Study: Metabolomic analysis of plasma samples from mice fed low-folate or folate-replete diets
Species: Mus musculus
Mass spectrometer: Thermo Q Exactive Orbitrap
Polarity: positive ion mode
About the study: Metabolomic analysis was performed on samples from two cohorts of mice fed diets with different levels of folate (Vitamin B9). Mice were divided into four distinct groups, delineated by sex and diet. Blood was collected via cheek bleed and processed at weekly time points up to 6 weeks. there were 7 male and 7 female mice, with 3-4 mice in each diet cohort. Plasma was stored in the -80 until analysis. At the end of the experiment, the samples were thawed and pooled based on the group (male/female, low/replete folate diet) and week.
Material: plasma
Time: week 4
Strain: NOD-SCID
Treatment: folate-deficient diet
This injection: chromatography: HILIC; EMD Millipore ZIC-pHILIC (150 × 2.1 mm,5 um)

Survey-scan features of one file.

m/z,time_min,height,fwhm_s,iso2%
108.060,6.46,2.1e5,12,-
87.175,6.46,2.0e5,19,-
89.038,6.46,1.2e5,7,-
843.405,6.48,2.4e5,8,-
111.059,6.48,2.4e5,15,-
801.618,6.48,2.0e5,13,-
188.085,6.48,1.9e5,18,-
226.180,6.48,1.8e5,15,-
265.035,6.48,1.6e5,14,-
774.596,6.48,1.6e5,19,-
905.593,6.48,1.6e5,32,-
150.077,6.48,1.4e5,18,-
250.064,6.48,1.3e5,13,-
91.054,6.48,1.1e5,13,-
99.055,6.48,1.1e5,29,-
282.119,6.49,8.8e5,16,-
416.185,6.49,3.7e5,18,-
735.571,6.49,2.7e5,34,-
205.174,6.49,1.9e5,7,-
144.044,6.49,1.5e5,16,-
244.056,6.49,1.5e5,16,-
447.347,6.49,1.4e5,46,-
812.671,6.49,1.3e5,15,-
155.045,6.51,4.9e5,26,-
410.105,6.51,3.3e5,12,-
752.660,6.51,2.4e5,13,-
731.605,6.51,1.5e5,13,-
81.045,6.51,1.4e5,42,-
213.113,6.51,1.4e5,26,-
798.598,6.53,1.1e5,7,-
168.077,6.53,1.0e5,12,-
212.085,6.55,6.9e5,39,-
194.085,6.55,5.4e5,81,-
324.845,6.55,3.6e5,38,-
212.109,6.55,2.9e5,60,-
212.013,6.55,2.7e5,47,-
212.176,6.55,2.7e5,17,-
176.128,6.55,2.1e5,15,-
218.175,6.55,2.1e5,13,-
828.144,6.55,2.1e5,32,-
89.618,6.55,1.8e5,60,-
326.844,6.55,1.8e5,37,-
432.087,6.55,1.6e5,8,-
193.095,6.55,1.6e5,54,-
192.888,6.55,1.4e5,33,-
217.107,6.55,1.4e5,64,-
194.886,6.55,1.3e5,15,-
626.005,6.55,1.3e5,12,-
820.582,6.55,1.2e5,7,-
617.180,6.55,1.2e5,11,-
334.093,6.55,9.8e4,11,-
123.092,6.55,8.7e4,8,-
212.106,6.57,6.9e5,68,-
877.602,6.57,3.9e5,9,-
312.111,6.57,3.7e5,15,-
212.081,6.57,2.3e5,12,-
498.137,6.57,1.8e5,20,-
187.108,6.57,1.8e5,21,-
384.221,6.57,1.6e5,48,-
460.149,6.57,1.5e5,13,-
203.139,6.57,1.5e5,14,-
192.131,6.57,1.4e5,71,-
615.728,6.57,1.1e5,9,-
157.097,6.57,1.0e5,9,-
322.847,6.59,2.8e5,29,-
95.060,6.61,9.8e5,115,-
212.074,6.61,1.2e5,13,-
393.290,6.61,9.5e4,7,-
131.053,6.61,7.7e4,12,-
112.087,6.63,6.6e5,60,-
497.134,6.63,6.0e5,24,-
752.804,6.63,3.3e5,14,-
828.644,6.63,3.0e5,28,-
171.077,6.63,1.9e5,24,-
90.066,6.63,1.8e5,5,-
752.517,6.63,1.7e5,15,-
318.125,6.63,1.5e5,15,-
353.207,6.63,1.3e5,13,-
234.918,6.63,1.2e5,28,-
758.496,6.63,1.1e5,6,-
190.090,6.63,1.0e5,9,-
752.660,6.65,2.7e5,9,-
877.769,6.67,7.7e5,46,-
199.064,6.67,5.2e5,13,-
144.066,6.67,3.2e5,18,-
186.124,6.67,3.0e5,64,-
214.144,6.67,1.5e5,21,-
840.399,6.67,1.4e5,12,-
350.101,6.67,1.4e5,18,-
128.954,6.67,1.4e5,33,-
215.103,6.67,9.8e4,27,-
211.069,6.69,4.8e5,14,-
172.116,6.69,3.2e5,92,-
423.183,6.69,2.5e5,34,-
212.897,6.69,1.1e5,34,-
602.327,6.69,9.3e4,8,-
113.048,6.69,8.1e4,5,-
166.086,6.71,7.1e5,19,-
455.180,6.71,6.1e5,14,-
196.072,6.71,6.0e5,14,-
118.123,6.71,5.7e5,6,-
204.087,6.71,4.6e5,15,-
172.060,6.71,4.0e5,15,-
126.055,6.71,2.3e5,13,-
222.097,6.71,1.6e5,19,-
172.097,6.71,1.1e5,13,-
434.334,6.71,1.1e5,8,-
477.162,6.71,9.8e4,11,-
266.075,6.73,9.6e5,14,-
359.145,6.73,3.2e5,14,-
842.401,6.73,2.8e5,17,-
229.155,6.73,2.7e5,17,-
130.061,6.73,2.7e5,12,-
186.076,6.73,2.2e5,20,-
143.082,6.73,1.4e5,28,-
282.049,6.73,1.4e5,12,-
236.916,6.73,1.1e5,19,-
396.916,6.73,9.0e4,9,-
90.177,6.73,8.6e4,7,-
752.946,6.75,2.8e5,8,-
828.894,6.75,2.4e5,25,-
318.191,6.75,1.5e5,17,-
245.161,6.75,1.5e5,15,-
829.553,6.75,1.2e5,28,-
126.091,6.75,7.8e4,14,-
90.091,6.77,7.1e5,22,-
322.187,6.77,4.9e5,20,-
878.604,6.77,4.0e5,24,-
519.116,6.77,3.5e5,19,-
150.113,6.77,3.3e5,11,-
90.066,6.77,1.9e5,8,-
753.233,6.77,1.5e5,9,-
182.067,6.77,1.4e5,11,-
170.118,6.77,7.8e4,19,-
239.139,6.79,7.1e5,104,-
244.079,6.79,4.8e5,21,-
136.043,6.79,2.1e5,8,-
771.907,6.79,1.7e5,32,-
129.066,6.79,1.7e5,27,-
261.121,6.79,1.5e5,25,-
224.113,6.79,1.4e5,20,-
154.044,6.79,9.9e4,33,-
744.589,6.79,9.2e4,14,-
199.169,6.79,9.2e4,11,-
256.129,6.79,8.6e4,20,-
438.179,6.79,7.9e4,7,-
212.085,6.81,7.0e5,60,-
212.087,6.81,6.6e5,45,-
291.031,6.81,5.1e5,13,-
228.134,6.81,2.8e5,16,-
359.112,6.81,2.5e5,9,-
86.951,6.81,2.1e5,14,-
342.118,6.81,2.0e5,16,-
730.369,6.81,2.0e5,25,-
87.175,6.81,1.7e5,19,-
140.118,6.81,1.5e5,86,-
84.620,6.81,1.5e5,19,-
189.149,6.81,1.3e5,37,-
227.064,6.81,1.2e5,8,-
90.177,6.81,1.1e5,7,-
136.062,6.81,1.1e5,29,-
251.139,6.81,9.0e4,7,-
305.134,6.83,7.5e5,15,-
198.087,6.83,5.6e5,14,-
139.093,6.83,2.0e5,12,-
364.053,6.83,1.9e5,16,-
871.561,6.83,1.8e5,14,-
762.115,6.83,1.8e5,13,-
878.937,6.83,1.5e5,18,-
353.160,6.83,1.4e5,7,-
830.564,6.83,1.4e5,41,-
113.107,6.83,1.3e5,14,-
180.077,6.83,1.3e5,12,-
615.728,6.83,1.3e5,33,-
310.130,6.83,1.2e5,9,-
152.082,6.83,1.2e5,14,-
458.130,6.83,1.1e5,6,-
702.561,6.83,1.1e5,16,-
746.568,6.83,9.8e4,18,-
154.086,6.83,9.1e4,19,-
840.732,6.83,8.4e4,8,-
286.076,6.85,8.5e5,13,-
354.156,6.85,7.3e5,11,-
257.149,6.85,2.5e5,82,-
828.550,6.85,2.5e5,27,-
285.080,6.85,2.4e5,12,-
290.035,6.85,1.6e5,12,-
241.999,6.85,1.5e5,9,-
134.060,6.85,1.4e5,16,-
161.092,6.85,1.2e5,14,-
210.899,6.85,1.0e5,31,-
187.097,6.85,1.0e5,13,-
824.555,6.85,1.0e5,25,-
146.081,6.85,9.0e4,11,-
157.097,6.85,7.9e4,9,-
774.151,6.87,3.3e5,9,-
212.014,6.87,2.5e5,46,-
805.554,6.87,1.6e5,28,-
93.045,6.87,1.4e5,8,-
175.090,6.87,1.2e5,38,-
237.196,6.87,9.1e4,14,-
208.191,6.87,9.1e4,19,-
185.077,6.87,8.7e4,13,-
882.901,6.87,7.7e4,7,-
114.055,6.89,5.6e5,15,-
140.048,6.89,4.6e5,13,-
319.136,6.89,3.2e5,13,-
878.771,6.89,2.8e5,13,-
134.081,6.89,1.9e5,15,-
367.150,6.89,1.2e5,13,-
170.970,6.89,1.1e5,12,-
149.060,6.89,1.0e5,24,-
740.392,6.89,9.6e4,11,-
235.081,6.91,4.9e5,35,-
729.368,6.91,3.5e5,26,-
774.403,6.91,2.1e5,24,-
302.121,6.91,2.0e5,13,-
883.455,6.91,2.0e5,33,-
186.160,6.91,1.7e5,85,-
125.107,6.91,1.6e5,53,-
753.090,6.91,1.3e5,8,-
844.694,6.91,1.0e5,11,-
87.063,6.91,1.0e5,18,-
147.076,6.91,9.0e4,15,-
740.595,6.91,7.9e4,12,-
188.128,6.93,6.6e5,14,-
769.658,6.93,6.1e5,38,-
405.199,6.93,2.1e5,26,-
190.050,6.93,1.3e5,54,-
240.142,6.93,1.1e5,41,-
391.960,6.93,9.2e4,14,-
205.118,6.93,8.2e4,9,-
85.433,6.93,8.1e4,13,-
280.139,6.95,5.5e5,16,-
74.024,6.95,3.3e5,13,-
240.095,6.95,2.7e5,13,-
218.114,6.95,2.1e5,13,-
217.068,6.95,1.6e5,15,-
212.112,6.95,1.0e5,11,-
195.123,6.95,9.5e4,13,-
219.196,6.95,9.3e4,13,-
187.058,6.97,6.6e5,11,-
201.087,6.97,4.1e5,16,-
245.077,6.97,3.0e5,12,-
774.653,6.97,2.7e5,13,-
159.077,6.97,2.6e5,15,-
188.103,6.97,2.6e5,15,-
209.056,6.97,2.4e5,11,-
182.102,6.97,2.0e5,11,-
796.524,6.97,1.5e5,48,-
252.049,6.97,1.4e5,53,-
232.118,6.97,1.0e5,12,-
156.139,6.97,9.6e4,9,-
746.604,6.97,9.1e4,16,-
168.077,6.97,9.0e4,16,-
883.790,6.99,2.5e5,17,-
772.158,6.99,1.1e5,11,-
434.334,6.99,1.0e5,26,-
353.207,6.99,8.9e4,19,-
615.328,7.01,2.7e5,12,-
835.118,7.03,2.0e5,7,-
734.378,7.03,1.4e5,12,-
217.155,7.04,6.2e5,15,-
111.055,7.04,4.4e5,15,-
84.508,7.04,2.7e5,11,-
893.005,7.04,2.0e5,8,-
378.085,7.04,1.9e5,15,-
251.054,7.04,1.3e5,57,-
166.072,7.06,6.2e5,14,-
172.153,7.08,1.3e5,52,-
84.081,7.10,6.2e5,13,-
835.218,7.10,2.0e5,8,-
762.365,7.10,1.5e5,14,-
84.620,7.10,1.3e5,8,-
244.118,7.10,8.8e4,19,-
871.276,7.12,7.7e5,26,-
257.074,7.12,4.6e5,12,-
129.102,7.12,3.7e5,12,-
118.081,7.12,3.3e5,14,-
876.886,7.12,1.4e5,9,-
87.175,7.12,1.4e5,11,-
352.171,7.12,9.0e4,8,-
184.108,7.12,9.0e4,9,-
178.107,7.14,2.9e5,11,-
854.410,7.14,1.2e5,11,-
798.597,7.14,1.2e5,13,-
126.066,7.14,1.0e5,24,-
744.553,7.14,1.0e5,41,-
167.082,7.14,9.3e4,8,-
262.091,7.16,4.0e5,14,-
781.907,7.16,2.2e5,13,-
856.580,7.16,1.7e5,19,-
90.177,7.16,1.1e5,21,-
273.048,7.16,1.0e5,11,-
92.732,7.16,8.6e4,17,-
84.508,7.18,2.9e5,19,-
740.997,7.18,1.6e5,7,-
170.100,7.18,1.6e5,13,-
317.111,7.18,1.4e5,11,-
734.713,7.18,1.4e5,29,-
84.620,7.18,1.3e5,15,-
118.093,7.18,1.3e5,12,-
812.672,7.18,1.3e5,41,-
149.060,7.18,8.7e4,15,-
834.418,7.20,6.1e5,17,-
283.126,7.20,3.9e5,12,-
926.906,7.20,3.1e5,30,-
192.074,7.20,2.2e5,12,-
86.951,7.20,1.9e5,14,-
853.247,7.20,1.8e5,11,-
81.045,7.20,1.4e5,33,-
911.936,7.20,1.3e5,18,-
501.300,7.20,1.3e5,13,-
207.019,7.20,1.0e5,11,-
96.760,7.20,8.7e4,18,-
97.014,7.20,8.4e4,7,-
114.066,7.20,8.0e4,9,-
168.069,7.22,5.1e5,21,-
911.435,7.22,5.0e5,47,-
159.113,7.22,4.3e5,14,-
123.097,7.22,3.8e5,15,-
119.083,7.22,3.6e5,12,-
162.050,7.22,3.5e5,17,-
781.405,7.22,3.0e5,26,-
296.132,7.22,2.0e5,17,-
356.218,7.22,1.8e5,15,-
76.088,7.22,1.7e5,13,-
866.774,7.22,1.6e5,13,-
758.640,7.22,1.5e5,24,-
87.063,7.22,1.1e5,25,-
273.041,7.22,7.7e4,6,-
873.992,7.24,4.9e5,6,-
96.081,7.24,3.3e5,12,-
171.090,7.24,2.8e5,12,-
615.528,7.24,2.6e5,15,-
616.176,7.24,2.0e5,61,-
221.035,7.24,2.0e5,14,-
762.115,7.24,1.7e5,8,-
374.213,7.24,1.5e5,8,-
109.076,7.24,1.4e5,20,-
868.700,7.24,1.4e5,7,-
801.618,7.24,1.3e5,13,-
985.977,7.24,1.3e5,11,-
168.077,7.24,7.7e4,7,-
854.984,7.26,5.3e5,14,-
500.297,7.26,3.2e5,17,-
827.118,7.26,1.8e5,15,-
73.078,7.26,1.7e5,12,-
208.155,7.26,1.4e5,19,-
927.128,7.28,8.8e5,12,-
927.017,7.28,6.0e5,34,-
870.274,7.28,3.9e5,21,-
171.138,7.28,1.2e5,32,-
754.710,7.28,1.1e5,12,-
240.142,7.28,9.3e4,7,-
731.604,7.28,9.2e4,21,-
826.689,7.30,3.9e5,9,-
855.127,7.30,3.2e5,20,-
855.270,7.30,2.0e5,21,-
997.316,7.30,1.9e5,12,-
964.970,7.30,1.2e5,9,-
249.127,7.30,1.0e5,13,-
834.816,7.32,7.7e5,7,-
764.369,7.32,6.2e5,14,-
834.516,7.32,5.2e5,12,-
227.139,7.32,4.1e5,12,-
826.833,7.32,3.4e5,19,-
911.686,7.32,2.8e5,32,-
764.745,7.32,2.4e5,12,-
984.974,7.32,2.1e5,28,-
304.175,7.32,1.9e5,17,-
90.065,7.32,1.9e5,15,-
86.951,7.32,1.8e5,20,-
304.103,7.32,1.5e5,11,-
172.097,7.32,1.4e5,21,-
97.014,7.32,1.2e5,14,-
159.092,7.32,1.1e5,14,-
925.688,7.32,1.1e5,6,-
212.112,7.32,1.0e5,8,-
759.014,7.32,9.7e4,7,-
97.046,7.32,7.7e4,12,-
927.573,7.34,9.4e5,19,-
306.081,7.34,4.0e5,14,-
187.108,7.34,2.7e5,21,-
985.810,7.34,1.9e5,14,-
844.836,7.34,1.9e5,8,-
175.071,7.34,1.7e5,7,-
158.045,7.34,1.4e5,9,-
176.128,7.34,1.3e5,33,-
128.071,7.36,1.2e5,32,-
893.003,7.38,4.3e5,15,-
127.050,7.38,3.0e5,14,-
964.636,7.38,2.7e5,11,-
368.094,7.38,1.9e5,15,-
86.951,7.38,1.5e5,18,-
190.108,7.38,1.5e5,23,-
197.053,7.38,1.3e5,8,-
97.030,7.38,1.1e5,28,-
284.099,7.40,7.6e5,13,-
116.065,7.40,5.6e5,7,-
